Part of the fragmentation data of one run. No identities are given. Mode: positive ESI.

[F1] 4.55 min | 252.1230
**0-5%** 183.084
**5-20%** 168.029, 211.080
**20-50%** 140.034
**50-100%** 182.081, 210.076

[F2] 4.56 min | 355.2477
**20-50%** 55.055, 64.025, 64.028, 67.055, 69.070, 79.055, 93.070, 109.101, 121.101, 137.096, 177.127
**50-100%** 69.034, 81.070, 95.086

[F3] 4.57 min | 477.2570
**5-20%** 263.162, 294.131, 352.155, 402.223, 460.247
**20-50%** 165.027, 223.069, 237.084, 350.145, 351.152, 379.147, 420.236, 459.245
**50-100%** 477.256

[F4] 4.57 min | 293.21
**5-20%** 67.055, 83.086, 93.070, 107.086, 109.102, 119.086, 123.080, 149.096
**20-50%** 71.086, 81.070, 95.086, 163.111
**50-100%** 95.049, 151.112

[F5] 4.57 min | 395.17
**0-5%** 99.100, 312.120
**5-20%** 182.154, 335.216
**20-50%** 311.117
**50-100%** 98.097

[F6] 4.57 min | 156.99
**0-5%** 126.955
**5-20%** 73.029, 78.998, 92.948, 133.975
**20-50%** 74.938, 97.008
**50-100%** 106.992, 115.964, 125.003

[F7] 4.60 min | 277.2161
**20-50%** 67.055, 69.070, 71.086, 79.055, 95.086, 121.101, 133.101, 135.117, 147.117, 149.132, 277.216
**50-100%** 81.070, 93.070, 107.086

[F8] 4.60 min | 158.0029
**0-5%** 76.933, 90.948, 102.092, 146.961
**5-20%** 55.935, 74.938, 78.997, 117.960, 128.951, 135.945
**20-50%** 97.008, 115.964
**50-100%** 106.992, 125.003

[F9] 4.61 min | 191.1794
**5-20%** 55.055, 81.070, 83.086, 97.101, 123.117
**20-50%** 69.070, 93.070, 107.086, 149.132
**50-100%** 95.086, 109.101, 121.101, 135.117, 191.179

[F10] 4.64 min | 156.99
**0-5%** 126.956
**5-20%** 78.998, 92.948, 133.975
**20-50%** 74.938, 97.008
**50-100%** 106.992, 115.964, 125.003

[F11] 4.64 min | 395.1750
**0-5%** 312.120
**5-20%** 182.154
**20-50%** 311.117
**50-100%** 98.097

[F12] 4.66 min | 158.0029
**0-5%** 76.933, 102.092, 133.975, 146.961
**5-20%** 55.935, 74.938, 78.997, 117.960, 128.951, 135.945
**20-50%** 97.008, 115.964
**50-100%** 106.992, 125.003

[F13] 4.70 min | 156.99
**5-20%** 78.998, 92.948, 133.975
**20-50%** 74.938, 97.008
**50-100%** 106.992, 115.964, 125.003

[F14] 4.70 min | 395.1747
**0-5%** 96.081, 99.100, 312.120, 395.173
**5-20%** 182.154
**50-100%** 98.097, 311.117

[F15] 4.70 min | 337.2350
**5-20%** 93.070, 199.075, 225.886
**50-100%** 337.234

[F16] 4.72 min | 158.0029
**0-5%** 76.933, 102.092, 133.975, 146.961
**5-20%** 55.935, 74.938, 78.998, 117.960, 128.951, 135.945
**20-50%** 97.008, 115.964
**50-100%** 106.992, 125.003

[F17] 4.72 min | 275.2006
**20-50%** 55.055, 69.070, 81.070, 91.054, 93.070, 95.086, 121.101, 131.085, 145.101
**50-100%** 105.070, 119.086, 133.101, 147.116, 275.200

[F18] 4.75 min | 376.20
**0-5%** 127.021, 302.132
**5-20%** 155.016, 212.082, 319.136, 320.139, 343.172, 344.175, 360.195
**20-50%** 57.071, 211.079
**50-100%** 358.196, 359.199, 376.202

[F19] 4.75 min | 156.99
**5-20%** 78.998, 92.948, 133.975
**20-50%** 74.938, 97.008
**50-100%** 106.992, 115.964, 125.003

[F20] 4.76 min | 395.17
**0-5%** 312.119
**5-20%** 182.154
**20-50%** 311.117
**50-100%** 98.097

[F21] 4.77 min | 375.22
**5-20%** 57.071, 201.091, 203.070, 203.106, 219.101, 269.154, 283.133, 319.136, 343.172, 357.206
**20-50%** 69.071, 211.079, 339.195
**50-100%** 358.196

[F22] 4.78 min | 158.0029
**0-5%** 76.933, 102.092, 133.975, 146.961
**5-20%** 55.935, 74.938, 78.998, 117.960, 128.951, 135.945
**20-50%** 97.008, 115.964
**50-100%** 106.992, 125.003

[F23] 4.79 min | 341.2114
**0-5%** 107.086, 163.039, 181.049, 267.137
**5-20%** 69.070, 109.101, 121.101, 165.054, 177.055, 201.091, 220.105, 285.149, 341.209
**50-100%** 219.101

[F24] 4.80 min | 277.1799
**5-20%** 79.055, 165.127
**20-50%** 67.055, 81.070, 93.070, 95.086, 107.086, 109.102, 121.101, 135.117, 151.112, 164.120
**50-100%** 97.065, 125.060

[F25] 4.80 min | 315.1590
**5-20%** 60.045, 69.070, 81.070, 93.070, 95.086, 109.101, 121.101, 165.055, 175.039, 185.097, 203.070, 217.050
**20-50%** 231.065
**50-100%** 193.050

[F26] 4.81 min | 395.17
**0-5%** 195.100, 312.119, 395.173
**5-20%** 182.154, 197.201
**20-50%** 311.117
**50-100%** 98.097

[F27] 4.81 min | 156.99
**5-20%** 78.998, 92.948, 133.975
**20-50%** 74.938, 97.008
**50-100%** 106.992, 115.964, 125.003

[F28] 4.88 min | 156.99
**5-20%** 78.998, 92.948, 133.975
**20-50%** 74.938, 97.008
**50-100%** 106.992, 115.964, 125.003

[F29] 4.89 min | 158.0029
**0-5%** 76.933, 102.092, 146.961
**5-20%** 55.935, 74.938, 78.997, 117.960, 128.951, 133.975, 135.945
**20-50%** 97.008, 115.964
**50-100%** 106.992, 125.003

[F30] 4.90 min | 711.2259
**0-5%** 64.896, 73.917, 78.025, 142.026, 188.840, 405.851
**50-100%** 711.225

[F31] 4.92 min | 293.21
**5-20%** 79.055, 93.070, 99.081, 109.101
**20-50%** 57.070, 67.055, 71.086, 81.070, 95.049, 95.086, 107.086, 151.112, 293.211
**50-100%** 137.096

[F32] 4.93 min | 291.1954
**5-20%** 57.071, 93.070, 107.086, 177.091, 291.195
**20-50%** 95.049, 95.086, 107.049, 151.112, 175.111, 193.122, 245.190
**50-100%** 71.086, 99.081

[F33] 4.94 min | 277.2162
**20-50%** 67.055, 69.070, 79.055, 95.086, 105.070, 109.101, 121.101, 133.101, 149.132, 277.217
**50-100%** 81.070, 93.070, 107.086, 135.117

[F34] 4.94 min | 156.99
**5-20%** 78.997, 92.948, 97.008, 133.975
**20-50%** 74.938
**50-100%** 106.992, 115.964, 125.003

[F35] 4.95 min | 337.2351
**5-20%** 81.070, 93.070, 95.086, 107.085, 109.101, 167.795
**50-100%** 337.233

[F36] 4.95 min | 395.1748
**0-5%** 99.100, 312.118
**5-20%** 182.154, 377.353
**20-50%** 197.201, 311.117
**50-100%** 98.097

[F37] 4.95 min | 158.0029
**0-5%** 76.934, 102.092, 133.975, 146.961
**5-20%** 55.935, 74.938, 78.998, 117.960, 128.951, 135.945
**20-50%** 97.008, 115.964
**50-100%** 106.992, 125.003

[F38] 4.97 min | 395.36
**0-5%** 95.086, 163.148, 312.120
**5-20%** 180.175, 182.154, 198.185, 198.205, 378.357
**20-50%** 311.117, 377.352, 395.363
**50-100%** 98.097, 197.201

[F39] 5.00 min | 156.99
**5-20%** 78.998, 92.948, 97.008, 133.975
**20-50%** 74.938
**50-100%** 106.992, 115.964, 125.003

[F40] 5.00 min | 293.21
**20-50%** 71.086, 81.070, 93.070, 95.049, 95.086, 105.070, 107.086, 109.102, 123.080, 137.096, 149.096, 163.112
**50-100%** 151.112, 293.210

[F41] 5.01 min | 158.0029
**0-5%** 102.092, 133.975, 146.961
**5-20%** 55.935, 74.938, 76.933, 78.998, 117.960, 128.951, 135.945
**20-50%** 97.008, 115.964
**50-100%** 106.992, 125.003

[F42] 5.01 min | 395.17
**0-5%** 377.352
**5-20%** 182.154, 197.201
**20-50%** 311.117
**50-100%** 98.097

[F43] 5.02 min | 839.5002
**0-5%** 472.286, 561.338, 633.378
**5-20%** 519.297, 573.337, 601.333, 627.383, 645.393, 712.436, 812.509
**20-50%** 518.295, 632.373, 811.504
**50-100%** 839.499

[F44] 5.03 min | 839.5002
**5-20%** 573.339, 601.331, 602.333, 633.377, 645.393, 646.397, 712.435, 713.439
**20-50%** 519.299, 632.374, 811.503, 812.506
**50-100%** 518.295, 839.500

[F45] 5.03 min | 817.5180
**0-5%** 128.107, 435.257
**5-20%** 256.165, 308.197, 336.192, 407.266
**50-100%** 100.112

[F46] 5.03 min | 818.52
**0-5%** 128.107, 408.268
**5-20%** 101.116, 256.166, 308.197, 336.191, 407.265
**50-100%** 100.112

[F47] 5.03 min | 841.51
**5-20%** 520.299, 573.336, 574.345, 632.372, 634.379, 646.399, 713.436, 813.510
**20-50%** 518.294, 602.333, 633.376, 812.508
**50-100%** 519.299, 841.506

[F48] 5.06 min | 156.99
**5-20%** 78.998, 92.949, 97.008, 133.975
**20-50%** 74.938
**50-100%** 106.992, 115.964, 125.003

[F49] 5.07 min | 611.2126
**5-20%** 165.054, 179.070, 363.088, 441.116, 487.173, 505.185, 534.185, 551.190, 575.188, 593.202
**20-50%** 455.147, 473.160, 515.170
**50-100%** 533.181

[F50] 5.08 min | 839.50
**0-5%** 348.394, 458.240, 519.300, 601.323, 627.378, 710.406, 812.496
**5-20%** 573.335, 645.391, 712.430
**20-50%** 518.295, 632.372, 811.502
**50-100%** 839.498

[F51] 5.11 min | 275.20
**20-50%** 67.055, 81.070, 93.070, 95.086, 107.086, 121.102, 131.086, 145.101, 159.117
**50-100%** 105.070, 119.086, 133.101, 147.117, 275.200

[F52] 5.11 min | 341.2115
**5-20%** 69.071, 109.101, 121.101, 165.054, 177.054, 203.106, 220.105, 229.086, 267.137, 285.148, 323.200
**20-50%** 201.091
**50-100%** 219.101, 341.211

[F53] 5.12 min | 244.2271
**0-5%** 81.070, 83.086, 109.101, 116.972, 210.884
**5-20%** 57.071, 71.086, 85.102, 95.086, 226.216, 227.200
**50-100%** 62.061

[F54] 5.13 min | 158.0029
**0-5%** 92.949, 102.092
**5-20%** 55.935, 74.938, 76.933, 78.998, 117.960, 128.951, 133.975, 135.945
**20-50%** 97.008, 115.964
**50-100%** 106.992, 125.003

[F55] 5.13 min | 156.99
**5-20%** 78.998, 92.948, 97.008, 133.975
**20-50%** 74.938, 106.992
**50-100%** 115.964, 125.003

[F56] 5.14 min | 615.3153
**0-5%** 156.078, 311.136, 349.150, 459.208
**5-20%** 134.097, 202.084, 222.109, 293.127, 383.195, 587.316
**20-50%** 365.183, 530.263
**50-100%** 458.205, 615.314

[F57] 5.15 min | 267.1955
**0-5%** 69.070, 95.086
**5-20%** 55.055, 81.070, 83.086, 91.055, 93.070, 107.049, 109.101, 133.101, 149.096, 151.112
**20-50%** 99.081
**50-100%** 71.086

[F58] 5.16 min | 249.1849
**0-5%** 67.055
**5-20%** 81.070, 93.070, 95.086, 109.065, 119.086, 133.101, 137.096, 149.096, 167.107, 249.184
**20-50%** 151.112
**50-100%** 71.086, 99.081

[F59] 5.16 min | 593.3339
**0-5%** 72.081, 281.165, 285.180
**5-20%** 135.100, 172.133, 257.186, 343.201
**20-50%** 58.066
**50-100%** 134.096

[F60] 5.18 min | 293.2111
**0-5%** 67.055, 69.070, 81.070, 93.070, 95.086, 109.101, 119.086, 121.101, 137.096, 149.096, 151.112, 163.111
**5-20%** 95.049
**50-100%** 293.211

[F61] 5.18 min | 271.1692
**5-20%** 95.086, 131.049, 145.101, 147.080, 157.101, 159.117, 167.034, 169.101, 226.167, 271.168
**20-50%** 131.086, 155.085, 171.117
**50-100%** 225.164

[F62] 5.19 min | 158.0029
**0-5%** 92.949, 102.092
**5-20%** 55.935, 74.938, 76.934, 78.998, 117.960, 128.951, 133.975, 135.945
**20-50%** 97.008, 115.964
**50-100%** 106.992, 125.003

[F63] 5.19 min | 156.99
**5-20%** 78.998, 92.948, 97.008, 133.975
**20-50%** 74.938, 106.992, 125.003
**50-100%** 115.964

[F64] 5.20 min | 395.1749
**0-5%** 57.071, 99.100, 312.120, 395.173
**5-20%** 182.154
**50-100%** 98.097, 311.117

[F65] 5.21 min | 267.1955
**5-20%** 67.055, 81.034, 81.070, 83.086, 91.054, 93.070, 95.086, 109.101, 133.101, 135.080, 149.096
**20-50%** 99.081, 151.112
**50-100%** 71.086

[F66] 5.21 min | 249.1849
**5-20%** 67.055, 93.070, 119.086, 135.080, 137.096
**20-50%** 81.034, 81.070, 95.086, 151.112, 167.107, 226.927, 249.185
**50-100%** 71.086, 99.081

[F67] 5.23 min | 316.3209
**0-5%** 298.310
**5-20%** 57.071, 70.066, 71.086, 85.101
**20-50%** 88.076
**50-100%** 106.087, 316.321

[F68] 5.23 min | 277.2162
**5-20%** 147.117
**20-50%** 67.055, 69.070, 79.055, 95.086, 109.101, 133.101, 149.132, 277.216
**50-100%** 81.070, 93.070, 107.086, 121.101, 135.117

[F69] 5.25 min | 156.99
**5-20%** 78.997, 92.948, 97.008, 133.975
**20-50%** 74.938, 106.992
**50-100%** 115.964, 125.003

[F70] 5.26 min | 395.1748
**0-5%** 312.119, 395.174
**5-20%** 182.154, 207.099
**50-100%** 98.097, 311.117

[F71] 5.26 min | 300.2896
**0-5%** 69.070, 81.070, 85.101, 95.086, 119.086, 121.101, 240.233, 282.278
**5-20%** 57.070, 71.086, 100.076
**20-50%** 58.066
**50-100%** 104.071, 300.289

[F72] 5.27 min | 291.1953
**20-50%** 55.055, 79.055, 81.070, 85.065, 93.070, 95.086, 105.070, 109.065, 117.070, 119.085, 131.085
**50-100%** 57.034, 67.055, 91.055

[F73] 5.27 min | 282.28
**20-50%** 55.055, 56.050, 57.071, 67.055, 69.070, 81.070, 83.086, 93.070, 95.086, 97.101, 236.879, 252.268, 264.268
**50-100%** 282.279

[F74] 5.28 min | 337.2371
**5-20%** 107.086
**20-50%** 69.071, 93.070, 95.086, 109.102, 121.101, 123.117, 135.117, 139.112, 193.123, 277.217, 281.117
**50-100%** 67.055, 81.070

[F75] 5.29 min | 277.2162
**5-20%** 55.055, 69.071, 109.101
**20-50%** 67.055, 81.070, 95.086, 133.101, 149.133, 277.216
**50-100%** 79.055, 93.070, 107.086, 121.101, 135.117

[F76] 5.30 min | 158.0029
**0-5%** 92.948, 102.092
**5-20%** 55.935, 74.938, 76.933, 78.998, 128.951, 133.975, 135.945
**20-50%** 97.008, 115.964, 117.960
**50-100%** 106.992, 125.003

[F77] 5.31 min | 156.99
**5-20%** 78.998, 92.948, 97.008, 133.975
**20-50%** 74.938, 106.992, 125.003
**50-100%** 115.964

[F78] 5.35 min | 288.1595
**5-20%** 201.078, 202.086, 204.101, 233.100, 288.159
**50-100%** 232.097

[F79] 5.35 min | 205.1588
**20-50%** 67.055, 81.070, 93.070, 95.086, 107.049, 107.086, 109.101, 113.964, 121.101, 131.086, 135.117, 145.101, 187.148
**50-100%** 205.159

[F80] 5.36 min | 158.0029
**0-5%** 135.970
**5-20%** 55.935, 74.938, 76.933, 78.998, 92.948, 102.092, 128.951, 133.975
**20-50%** 97.008, 115.964, 117.960
**50-100%** 106.992, 125.003

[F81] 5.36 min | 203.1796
**5-20%** 84.960, 93.070, 175.148
**20-50%** 81.070, 105.070, 107.086, 109.101, 119.086, 121.101, 133.101, 147.117, 161.132
**50-100%** 95.086, 203.179

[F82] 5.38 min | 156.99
**5-20%** 78.998, 92.949, 97.008, 133.975
**20-50%** 74.938, 106.992, 125.003
**50-100%** 115.964

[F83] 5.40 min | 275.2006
**5-20%** 67.055, 69.071, 107.086
**20-50%** 81.070, 91.055, 93.070, 95.086, 119.086, 131.086, 145.101
**50-100%** 105.070, 133.101, 147.117, 275.200

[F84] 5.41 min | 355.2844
**5-20%** 135.117
**20-50%** 57.034, 63.927, 93.070, 97.102, 107.086, 109.102, 121.101
**50-100%** 55.055, 67.055, 69.071, 81.070, 83.086, 95.086

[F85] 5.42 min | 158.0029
**0-5%** 92.949, 135.945
**5-20%** 55.935, 74.938, 76.934, 78.998, 102.092, 128.951, 133.975
**20-50%** 97.008, 115.964, 117.960
**50-100%** 106.992, 125.003

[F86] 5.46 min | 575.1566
**5-20%** 119.050, 179.071, 406.064, 469.131, 479.114, 483.111, 498.128, 515.137, 539.135, 558.148
**20-50%** 501.083, 557.145
**50-100%** 405.061, 497.124

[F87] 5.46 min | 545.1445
**5-20%** 428.087, 441.098, 444.083, 455.074, 456.083, 488.106
**20-50%** 427.081, 429.100, 445.091, 460.111, 470.099, 471.108
**50-100%** 459.107, 487.102

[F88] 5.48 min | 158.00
**0-5%** 135.945
**5-20%** 55.935, 74.938, 76.933, 78.998, 92.948, 102.092, 128.951, 133.975
**20-50%** 97.008, 115.964, 117.960
**50-100%** 106.992, 125.003

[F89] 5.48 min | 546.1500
**5-20%** 441.099, 444.082, 472.106
**20-50%** 427.081, 428.085, 429.101, 445.091, 456.083, 460.111, 470.099, 471.106, 488.106
**50-100%** 459.107, 487.101

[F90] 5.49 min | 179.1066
**5-20%** 91.055, 93.070, 105.070, 119.086, 121.065, 134.956, 150.951, 155.975, 157.011, 174.985
**20-50%** 107.086
**50-100%** 133.101, 161.096, 179.107

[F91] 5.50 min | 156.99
**5-20%** 78.998, 92.949, 97.008, 133.975
**20-50%** 74.938, 106.993, 125.003
**50-100%** 115.965

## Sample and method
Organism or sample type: Euphorbiaceae
Mass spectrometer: Q-Exactive Plus
Preparation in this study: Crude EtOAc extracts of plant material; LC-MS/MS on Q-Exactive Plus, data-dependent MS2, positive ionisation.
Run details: setting: New Caledonia; extract: ethyl acetate; material: plant crude extract; method: Q-Exactive Plus, ddMS2, positive mode
Title: New Caledonian Euphorbiaceae part2
Accession: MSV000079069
